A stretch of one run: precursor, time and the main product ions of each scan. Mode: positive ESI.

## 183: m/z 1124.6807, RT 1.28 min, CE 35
-----
1107.654 2
1106.627 28
1105.758 14
1096.586 5
1095.514 2
1078.537 1
1067.530 7
1066.556 100
1065.630 59
1062.613 3
1061.707 1
1038.575 7
1037.593 3
995.582 7
994.760 6
949.629 2
948.564 1
912.526 1
899.673 2
898.408 1
864.444 4
863.363 3
-----

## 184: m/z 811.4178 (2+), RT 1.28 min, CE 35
-----
1223.454 3
1222.491 8
1221.514 10
1166.487 4
1165.451 13
1164.422 20
1136.444 2
1066.430 6
1065.364 10
995.405 3
994.315 5
793.534 8
792.714 3
788.918 3
788.084 16
780.363 2
737.414 16
736.561 100
728.470 2
727.691 7
723.515 3
722.635 19
681.642 2
680.492 39
679.800 38
671.991 2
671.154 2
666.935 4
666.099 23
657.749 2
538.322 2
533.326 1
456.261 2
439.122 2
421.214 2
308.226 3
-----

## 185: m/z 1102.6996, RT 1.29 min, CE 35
-----
1084.571 36
1074.537 3
1044.537 28
1043.727 7
989.679 3
989.002 4
971.238 4
893.380 8
892.222 4
875.536 2
874.905 5
874.209 3
835.361 3
834.161 2
747.262 4
666.310 100
665.234 78
648.356 20
647.310 26
633.389 4
632.353 3
608.292 7
607.280 8
599.390 3
598.381 3
537.298 3
519.379 2
515.231 3
514.251 7
505.311 2
504.375 6
487.203 5
486.146 22
485.242 17
372.283 3
339.278 8
-----

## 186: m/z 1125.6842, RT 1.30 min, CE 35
-----
1108.682 1
1107.582 28
1106.599 4
1097.543 4
1096.756 2
1079.547 2
1068.597 6
1067.560 100
1066.746 30
1065.952 6
1063.638 2
1039.507 7
1038.610 2
1023.566 1
996.553 8
995.464 5
968.437 1
950.624 3
900.491 1
865.451 3
864.478 2
863.777 1
-----

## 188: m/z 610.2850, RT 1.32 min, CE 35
-----
592.246 3
591.226 2
578.293 7
577.191 19
560.294 1
449.204 22
448.199 100
437.252 2
436.144 14
434.159 3
413.277 2
404.186 2
398.247 19
397.223 81
380.166 2
369.372 2
368.216 9
366.245 5
365.254 12
354.324 1
348.283 2
337.279 1
336.244 2
333.312 1
236.151 8
224.252 3
196.119 2
195.159 15
174.105 3
-----

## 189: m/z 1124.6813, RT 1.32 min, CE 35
-----
1107.625 2
1106.555 28
1105.570 11
1096.664 3
1095.539 2
1078.485 1
1067.591 5
1066.553 100
1065.566 48
1062.696 3
1038.535 6
1037.500 3
995.573 8
994.581 6
949.619 2
948.607 1
912.524 1
899.629 2
882.456 1
864.546 3
863.482 4
820.484 1
-----

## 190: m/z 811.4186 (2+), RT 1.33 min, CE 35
-----
1358.513 3
1223.471 5
1222.501 14
1221.469 18
1166.409 7
1165.449 21
1164.510 33
1136.410 3
1066.384 9
1065.347 15
995.414 4
994.375 8
793.547 14
792.784 4
788.836 5
788.064 27
780.374 3
737.964 3
736.969 100
736.220 74
728.331 5
727.683 9
723.437 7
722.654 29
680.497 66
679.705 52
671.700 3
666.931 7
666.092 36
657.427 3
538.286 3
533.515 3
456.256 3
439.164 3
421.291 3
308.247 5
-----

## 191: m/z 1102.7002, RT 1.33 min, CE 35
-----
1084.479 53
1074.507 6
1044.367 26
1043.589 3
989.485 3
971.264 7
893.295 9
892.410 6
891.438 3
875.465 3
860.298 3
859.273 2
835.238 3
746.352 3
745.394 3
683.157 3
666.330 100
665.368 84
648.281 21
647.358 21
638.248 3
633.403 5
632.537 6
608.219 8
607.331 11
599.404 3
579.873 3
537.129 3
505.323 5
504.340 6
487.216 7
486.262 24
485.203 13
367.238 3
340.318 4
339.279 7
-----

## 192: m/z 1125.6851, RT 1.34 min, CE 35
-----
1108.578 2
1107.537 26
1106.565 14
1097.584 3
1096.610 2
1079.590 1
1068.599 6
1067.557 100
1066.581 55
1065.724 5
1063.566 2
1062.352 1
1039.608 6
1038.547 4
996.490 8
995.556 7
968.651 1
950.574 3
913.515 1
900.654 2
865.537 4
864.441 3
-----

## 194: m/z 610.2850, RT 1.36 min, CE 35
-----
593.323 1
592.265 3
591.191 2
580.045 1
578.214 8
577.187 20
560.131 1
449.253 27
448.163 100
437.199 3
436.153 12
434.094 2
413.160 2
404.204 2
398.257 18
397.225 80
380.133 3
369.176 2
368.172 10
366.253 5
365.229 12
348.240 2
337.223 1
336.351 2
334.132 1
333.208 1
236.217 7
224.221 2
196.174 2
195.100 19
192.218 2
174.223 3
-----

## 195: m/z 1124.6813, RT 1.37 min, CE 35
-----
1107.631 2
1106.534 29
1105.561 16
1096.597 4
1095.482 3
1067.630 7
1066.552 100
1065.536 68
1062.682 2
1038.576 6
1037.579 4
995.554 8
994.517 8
967.616 1
949.651 2
948.599 2
899.620 2
898.533 1
864.416 4
863.280 4
785.417 1
-----

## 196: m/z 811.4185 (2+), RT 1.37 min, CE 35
-----
1358.433 2
1223.496 4
1222.519 16
1221.521 11
1166.539 9
1165.466 22
1164.512 24
1066.445 9
1065.389 10
995.424 3
994.486 5
794.012 7
793.185 10
788.821 6
788.134 19
779.522 2
736.999 100
736.315 41
728.529 3
727.776 3
723.491 4
722.679 26
682.926 2
681.481 4
680.490 58
679.813 38
671.217 6
667.011 8
666.164 31
657.548 2
609.340 2
538.330 3
456.264 2
439.267 3
421.268 3
308.117 4
-----

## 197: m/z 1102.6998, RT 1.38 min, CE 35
-----
1084.475 42
1074.105 6
1044.583 11
1043.947 11
1043.222 4
989.611 5
971.319 5
893.363 6
892.309 12
876.416 6
834.186 3
746.326 4
666.251 100
665.225 64
648.352 19
647.280 18
638.173 3
633.127 3
608.363 9
607.390 9
599.493 3
537.357 2
536.310 3
514.701 4
505.312 5
504.386 7
487.279 8
486.268 22
485.352 16
438.261 3
392.435 2
372.176 3
358.075 2
356.351 3
340.273 6
339.210 7
-----

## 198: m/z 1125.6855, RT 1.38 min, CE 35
-----
1108.703 2
1107.605 26
1106.834 8
1097.582 4
1068.567 6
1067.554 100
1066.689 41
1065.362 2
1063.556 2
1039.620 6
1038.473 3
996.536 8
995.653 4
967.992 1
950.412 2
949.406 1
900.497 2
865.432 4
864.431 1
-----

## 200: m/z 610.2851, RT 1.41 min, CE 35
-----
592.227 4
591.267 2
578.292 6
577.249 18
560.336 1
449.215 22
448.182 100
437.201 2
436.228 12
435.522 1
434.215 2
413.246 2
404.247 2
398.231 18
397.197 77
380.192 2
369.260 2
368.199 8
366.244 4
365.270 13
354.270 1
348.269 2
337.199 1
336.143 2
333.270 1
236.164 7
224.234 2
196.192 1
195.109 15
192.149 2
-----

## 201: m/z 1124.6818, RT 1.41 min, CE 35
-----
1107.544 2
1106.585 25
1105.780 7
1096.542 4
1067.544 9
1066.580 100
1065.734 25
1062.642 2
1038.601 5
1037.898 2
1022.456 1
995.534 9
994.405 3
949.508 2
899.651 1
882.396 1
864.590 3
-----

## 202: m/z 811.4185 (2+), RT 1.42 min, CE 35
-----
1358.596 2
1223.423 4
1222.484 11
1221.490 14
1166.460 6
1165.476 19
1164.448 28
1137.584 2
1067.428 2
1066.414 8
1065.389 13
995.372 4
994.389 8
794.059 5
793.211 11
788.970 5
788.045 26
780.384 3
738.018 2
736.996 79
736.315 77
728.557 3
727.728 9
723.538 4
722.664 23
681.529 3
680.926 9
680.086 100
671.542 4
666.895 5
666.094 34
538.360 3
533.429 2
456.227 3
439.122 3
308.175 5
-----

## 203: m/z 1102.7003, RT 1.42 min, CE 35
-----
1084.512 43
1083.704 8
1044.433 34
1043.423 5
989.370 9
971.511 5
893.228 9
892.350 12
876.505 2
875.217 3
874.409 3
835.245 3
746.319 3
666.298 100
665.215 94
648.383 30
647.249 23
608.342 13
607.375 10
599.192 3
598.308 4
537.217 4
536.238 3
515.257 4
514.190 5
505.307 3
504.270 5
487.246 7
486.126 30
485.259 22
391.206 3
372.165 5
358.245 2
357.374 4
356.737 2
339.230 8
-----

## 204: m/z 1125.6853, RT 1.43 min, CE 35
-----
1108.831 2
1107.588 29
1106.755 7
1097.717 3
1096.614 1
1068.671 5
1067.633 100
1066.764 39
1066.004 6
1063.615 2
1039.522 7
1038.514 2
996.503 8
995.733 3
950.534 2
900.544 2
899.537 1
882.454 1
865.440 3
864.511 2
-----

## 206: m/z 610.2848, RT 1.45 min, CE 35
-----
593.296 1
592.349 3
591.391 3
578.343 8
577.262 18
560.211 2
449.216 21
448.173 100
437.212 2
436.177 11
434.292 2
413.404 2
404.223 2
398.232 18
397.204 81
380.224 2
369.216 3
368.142 9
366.208 4
365.194 12
353.107 1
348.140 2
337.285 1
336.303 2
334.193 1
333.224 2
236.207 7
224.263 3
196.109 2
195.085 17
174.122 4
-----

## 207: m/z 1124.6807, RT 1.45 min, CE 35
-----
1107.466 2
1106.548 27
1105.576 12
1096.556 4
1095.479 2
1067.619 6
1066.552 100
1065.517 56
1062.639 2
1038.562 7
1037.579 3
1022.660 1
995.501 8
994.472 5
967.455 1
949.676 1
911.637 1
899.545 2
898.495 2
882.515 1
864.484 3
863.441 3
-----

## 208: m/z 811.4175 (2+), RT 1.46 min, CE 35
-----
1223.560 2
1222.529 9
1221.487 10
1166.498 4
1165.545 14
1164.482 22
1136.566 1
1067.472 2
1066.448 5
1065.365 8
995.456 3
994.439 5
793.865 3
793.113 6
788.974 3
788.090 16
780.395 2
737.959 1
737.351 12
736.548 100
728.482 3
727.741 6
723.476 4
722.656 20
680.993 12
680.087 69
672.196 2
671.185 2
666.946 4
666.103 24
555.250 1
538.283 2
456.189 2
439.263 2
421.234 2
308.301 4
-----

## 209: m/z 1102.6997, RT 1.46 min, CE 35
-----
1084.553 35
1083.124 6
1073.963 4
1044.484 33
1043.215 5
989.427 7
971.404 3
893.396 5
892.498 8
875.351 4
874.536 6
860.414 3
835.439 5
834.088 3
746.220 3
666.361 100
665.232 99
648.387 23
647.351 19
633.274 6
632.125 6
620.254 3
619.394 3
608.435 7
607.269 8
597.977 3
536.241 3
515.245 4
514.301 9
505.488 5
504.271 8
487.231 9
486.199 16
485.270 17
340.344 3
339.316 11
-----

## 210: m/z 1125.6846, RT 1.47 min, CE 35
-----
1108.666 2
1107.686 20
1107.084 11
1097.630 3
1079.609 1
1068.626 6
1067.576 100
1066.717 27
1065.792 3
1063.762 1
1039.715 5
1038.759 2
996.552 9
995.602 3
968.461 1
950.698 3
900.619 1
882.633 1
865.596 2
864.611 1
-----

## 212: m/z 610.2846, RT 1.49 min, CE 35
-----
593.322 1
592.237 2
591.404 2
578.310 8
577.210 21
560.332 1
449.203 24
448.153 100
437.208 3
436.127 12
434.226 3
403.748 1
398.261 20
397.201 80
380.229 2
369.243 2
368.279 10
366.295 4
365.221 9
348.336 2
337.290 2
336.316 2
236.167 10
224.133 3
196.228 1
195.105 17
192.201 2
174.161 3
-----

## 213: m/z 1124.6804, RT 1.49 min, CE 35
-----
1107.696 2
1106.592 26
1105.554 16
1096.694 3
1095.644 3
1067.591 6
1066.562 100
1065.616 72
1062.642 2
1061.553 1
1038.584 6
1037.733 5
1022.660 1
995.574 10
994.520 6
949.480 3
948.582 2
912.529 1
899.587 2
898.490 2
881.694 2
864.446 3
863.420 4
-----

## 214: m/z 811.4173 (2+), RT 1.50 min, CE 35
-----
1359.612 2
1223.490 4
1222.446 14
1221.474 7
1166.448 6
1165.440 22
1164.431 23
1137.490 3
1067.385 2
1066.336 10
1065.390 10
995.392 4
994.358 6
793.602 9
792.751 4
788.938 5
788.220 23
780.108 3
756.348 2
737.941 5
736.963 100
736.215 61
727.808 13
722.958 19
722.306 8
681.415 5
680.458 69
679.764 39
671.327 3
666.948 7
666.147 24
658.479 2
538.288 2
456.173 3
439.253 2
308.221 5
-----

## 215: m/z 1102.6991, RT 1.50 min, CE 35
-----
1084.615 30
1083.379 2
1073.953 2
1044.397 31
989.465 4
971.479 6
970.499 3
893.327 6
892.307 9
875.632 2
874.931 2
873.866 3
859.819 3
746.227 4
666.329 100
665.222 68
648.250 17
647.166 13
637.394 2
633.254 3
608.332 14
607.208 8
598.518 2
537.153 2
536.025 4
515.321 3
504.184 5
487.305 7
486.244 19
485.385 13
392.258 2
391.213 3
373.282 3
372.245 2
340.148 2
339.151 4
-----

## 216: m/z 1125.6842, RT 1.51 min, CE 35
-----
1108.710 2
1107.579 24
1106.601 14
1097.633 3
1079.502 1
1068.673 4
1067.580 100
1066.632 54
1065.646 5
1063.658 2
1039.626 8
1038.585 4
996.583 8
995.615 6
968.449 2
950.651 2
949.507 1
912.641 1
900.576 1
899.517 1
865.475 3
864.415 3
769.458 1
-----

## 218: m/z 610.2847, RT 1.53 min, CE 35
-----
592.243 3
591.280 2
578.212 7
577.236 19
560.189 1
449.272 22
448.162 100
437.142 2
436.086 14
434.159 3
413.204 2
404.172 2
398.229 19
397.179 81
380.224 1
369.171 2
368.200 9
366.179 4
365.196 10
354.173 1
348.203 3
337.173 1
336.173 2
236.197 8
224.152 3
196.182 1
195.154 15
192.234 2
174.176 3
-----

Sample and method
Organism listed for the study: Spinacia oleracea
Acquired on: LTQ-FT (Thermo Fisher Scientific)
This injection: treatment: UV cut film; tissue: leaf; cultivar: Wasesaradaakari; organism: Spinacia oleracea
Accession: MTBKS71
